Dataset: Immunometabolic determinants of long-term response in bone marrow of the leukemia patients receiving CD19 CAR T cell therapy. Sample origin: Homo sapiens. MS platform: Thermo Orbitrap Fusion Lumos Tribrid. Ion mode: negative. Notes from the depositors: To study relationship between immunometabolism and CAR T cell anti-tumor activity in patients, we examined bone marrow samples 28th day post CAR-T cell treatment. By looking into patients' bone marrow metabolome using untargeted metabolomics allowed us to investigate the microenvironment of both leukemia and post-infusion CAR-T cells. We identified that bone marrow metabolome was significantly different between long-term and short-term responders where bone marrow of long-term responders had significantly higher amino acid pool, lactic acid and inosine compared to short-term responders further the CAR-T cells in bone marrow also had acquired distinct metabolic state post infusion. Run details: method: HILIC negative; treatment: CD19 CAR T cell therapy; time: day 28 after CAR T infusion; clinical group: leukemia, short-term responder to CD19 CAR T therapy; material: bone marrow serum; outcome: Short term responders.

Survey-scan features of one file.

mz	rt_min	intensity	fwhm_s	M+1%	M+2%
182.032	8.75	3.1e5	19	-	-
210.931	8.75	2.8e5	8	-	-
223.020	8.75	2.3e5	21	-	-
233.924	8.75	2.2e5	8	-	-
194.906	8.75	1.6e5	10	-	-
197.007	8.75	1.2e5	3	-	-
262.990	8.75	9.7e4	10	-	-
205.083	8.75	7.1e4	3	-	-
292.892	8.76	3.7e5	8	-	-
256.961	8.76	3.3e5	8	-	-
236.971	8.76	2.2e5	23	-	-
314.928	8.76	2.2e5	7	-	-
234.921	8.76	1.9e5	8	-	-
250.982	8.76	1.7e5	7	-	-
292.946	8.76	1.5e5	8	-	-
358.946	8.76	1.4e5	7	15	19
309.108	8.76	1.1e5	3	-	-
387.026	8.76	1.0e5	7	-	-
235.954	8.76	1.0e5	10	-	-
370.869	8.76	8.9e4	8	31	-
336.964	8.76	8.6e4	7	-	-
288.947	8.76	7.2e4	10	-	-
299.006	8.76	7.0e4	8	-	-
313.931	8.76	6.8e4	8	-	-
254.982	8.77	5.6e5	3	-	-
305.023	8.77	2.3e5	8	10	-
310.902	8.77	1.8e5	8	-	-
288.909	8.77	1.3e5	8	-	-
336.910	8.77	1.1e5	7	-	-
146.966	8.77	8.9e4	6	-	-
374.895	8.77	7.9e4	7	-	-
316.980	8.77	6.8e4	8	-	-
254.961	8.78	3.0e5	8	-	-
174.954	8.78	2.4e5	9	-	-
232.979	8.78	2.2e5	8	-	-
98.972	8.78	1.2e5	18	-	-
156.997	8.78	9.1e4	22	-	-
382.101	8.78	8.5e4	2	-	-
171.028	8.78	8.2e4	15	-	-
210.969	8.78	7.8e4	11	-	-
127.001	8.78	7.1e4	19	-	-
113.989	8.79	1.5e5	94	-	-
276.943	8.79	1.4e5	12	-	-
141.020	8.79	1.3e5	19	-	-
234.976	8.80	5.8e5	23	6	-
194.989	8.80	1.4e5	18	-	-
286.951	8.80	1.2e5	11	-	-
396.115	8.80	6.8e4	3	-	-
171.006	8.81	3.1e5	4	-	-
253.009	8.81	8.1e4	4	-	-
94.981	8.82	2.9e5	34	-	-
269.002	8.83	4.8e5	3	-	-
205.009	8.83	2.9e5	4	8	-
139.038	8.83	2.8e5	4	-	-
203.030	8.83	2.0e5	3	-	-
287.013	8.83	1.9e5	5	8	-
137.058	8.83	1.5e5	3	-	-
285.033	8.83	1.1e5	3	-	-
351.005	8.83	1.1e5	3	-	-
176.044	8.83	2.5e5	6	7	-
269.984	8.83	1.6e5	3	-	-
256.068	8.83	1.4e5	4	-	-
319.980	8.83	7.2e4	3	-	-
349.026	8.83	7.1e4	2	-	-
254.008	8.83	6.9e4	2	-	-
152.002	8.84	1.4e5	3	-	-
258.047	8.86	1.3e5	8	9	-
248.102	8.86	8.3e4	4	-	-
161.057	8.87	7.3e4	3	-	-
250.081	8.88	4.6e5	5	11	-
236.065	8.88	3.5e5	8	11	-
345.129	8.88	1.6e5	5	13	-
210.931	8.88	1.6e5	5	-	-
286.912	8.88	1.5e5	5	-	-
208.935	8.89	3.7e5	5	-	-
331.114	8.89	1.7e5	5	13	-
342.043	8.89	1.5e5	5	15	26
286.951	8.89	1.0e5	5	-	-
154.066	8.89	8.7e4	7	-	-
332.084	8.89	7.0e4	5	-	-
275.039	8.90	1.5e5	4	-	-
93.046	8.90	1.3e5	6	-	-
131.046	8.91	9.5e5	2	-	-
508.745	8.91	5.2e5	3	46	-
270.003	8.91	4.6e5	7	8	39
213.049	8.91	1.4e5	2	-	-
328.028	8.91	1.1e5	5	-	-
308.098	8.91	9.0e4	3	-	-
305.012	8.91	8.0e4	3	-	-
322.113	8.91	7.5e4	5	-	-
370.087	8.91	6.8e4	4	-	-
617.739	8.91	5.7e5	2	62	-
166.984	8.91	1.8e5	15	-	-
239.115	8.91	1.1e5	3	-	-
267.072	8.91	9.1e4	4	-	-
228.997	8.91	8.5e4	7	-	-
225.019	8.92	8.1e4	3	-	-
175.036	8.92	7.0e4	2	-	-
345.079	8.93	2.0e5	2	-	-
332.034	8.93	1.5e5	2	-	-
323.097	8.94	2.9e5	5	-	-
138.971	8.94	2.2e5	5	-	-
398.032	8.94	7.1e4	3	-	-
135.030	8.95	9.5e5	4	5	-
228.049	8.95	3.8e5	5	7	-
371.001	8.95	3.4e5	3	-	-
528.081	8.95	2.8e5	2	-	-
349.019	8.95	2.7e5	3	-	-
331.046	8.95	2.2e5	2	18	-
357.035	8.95	2.2e5	3	-	-
207.015	8.95	2.1e5	3	-	-
353.028	8.95	1.8e5	3	-	-
147.043	8.95	1.5e5	3	-	-
375.019	8.95	1.5e5	3	-	-
372.996	8.95	1.4e5	2	-	-
353.038	8.95	1.3e5	2	-	-
506.098	8.95	1.3e5	2	-	-
351.014	8.95	1.0e5	3	-	-
550.063	8.95	9.7e4	2	-	-
168.028	8.96	1.1e6	4	5	-
111.009	8.96	2.7e5	3	-	-
194.039	8.96	1.5e5	3	-	-
114.028	8.96	1.5e5	3	-	-
266.005	8.96	1.4e5	6	-	-
239.034	8.96	1.2e5	2	-	-
173.009	8.96	1.1e5	5	-	-
244.014	8.96	9.2e4	4	-	-
168.981	8.96	8.9e4	3	-	-
103.004	8.96	8.1e4	17	-	-
369.000	8.96	7.2e4	3	-	-
261.987	8.96	6.9e4	3	-	-
696.773	8.97	4.3e5	2	72	-
269.984	8.97	1.1e5	3	-	-
267.011	8.97	7.5e4	3	-	-
250.031	8.98	6.0e5	4	-	-
171.066	8.98	2.3e5	15	10	-
341.966	8.98	1.3e5	11	-	-
332.034	8.98	1.3e5	4	-	-
337.113	8.98	1.1e5	5	-	-
160.062	8.99	7.6e5	2	7	-
236.078	8.99	3.4e5	2	-	-
416.179	8.99	2.4e5	2	-	-
182.043	8.99	1.9e5	2	-	-
201.136	8.99	1.8e5	4	-	-
359.095	8.99	8.5e4	3	-	-
196.994	9.00	2.4e5	5	-	-
250.081	9.00	1.4e5	4	-	-
537.256	9.00	1.1e5	2	-	-
292.892	9.00	1.1e5	4	-	-
93.046	9.00	1.1e5	5	-	-
233.924	9.00	7.8e4	4	-	-
258.047	9.00	7.3e4	4	-	-
342.043	9.00	7.3e4	3	-	-
232.925	9.01	5.1e5	4	-	-
208.935	9.01	3.0e5	4	-	-
154.947	9.01	2.8e5	4	-	-
307.115	9.01	2.5e5	2	-	-
236.065	9.01	2.3e5	5	-	-
174.954	9.01	1.4e5	4	-	-
210.931	9.01	1.3e5	4	-	-
173.957	9.01	1.2e5	4	-	-
223.020	9.01	1.2e5	12	-	-
287.987	9.01	1.1e5	6	-	-
256.961	9.01	9.6e4	4	-	-
254.961	9.01	9.6e4	5	-	-
232.979	9.01	8.9e4	3	-	-
241.012	9.01	7.9e4	3	-	-
286.912	9.01	7.5e4	2	-	-
328.028	9.01	7.5e4	3	-	-
331.114	9.01	7.4e4	4	-	-
234.921	9.01	6.8e4	4	-	-
292.946	9.01	6.8e4	4	-	-
239.065	9.02	2.1e5	3	-	-
194.906	9.02	1.2e5	4	-	-
274.021	9.02	9.9e4	10	-	-
282.958	9.02	9.2e4	3	-	-
98.972	9.02	9.1e4	9	-	-
210.969	9.02	7.8e4	6	-	-
260.976	9.02	7.1e4	10	-	-
78.959	9.03	5.0e5	17	-	-
217.083	9.03	3.8e5	3	-	-
178.973	9.03	2.2e5	10	-	-
174.052	9.03	1.4e5	2	-	-
279.072	9.03	9.3e4	3	-	-
216.928	9.03	8.2e4	10	-	-
272.054	9.04	7.8e4	2	-	-
88.040	9.05	9.2e5	4	4	-
229.012	9.05	5.0e5	2	-	-
300.049	9.05	3.1e5	4	11	-
115.004	9.05	3.1e5	5	-	-
236.015	9.05	3.0e5	4	-	-
287.050	9.05	2.7e5	3	-	-
251.989	9.05	1.8e5	3	-	-
214.033	9.05	1.2e5	3	-	-
273.971	9.05	1.2e5	4	-	-
331.014	9.05	1.0e5	3	-	-
309.082	9.05	7.1e4	4	-	-
309.032	9.05	7.1e4	3	-	-
356.993	9.06	8.6e5	3	9	-
374.979	9.06	5.1e5	3	10	52
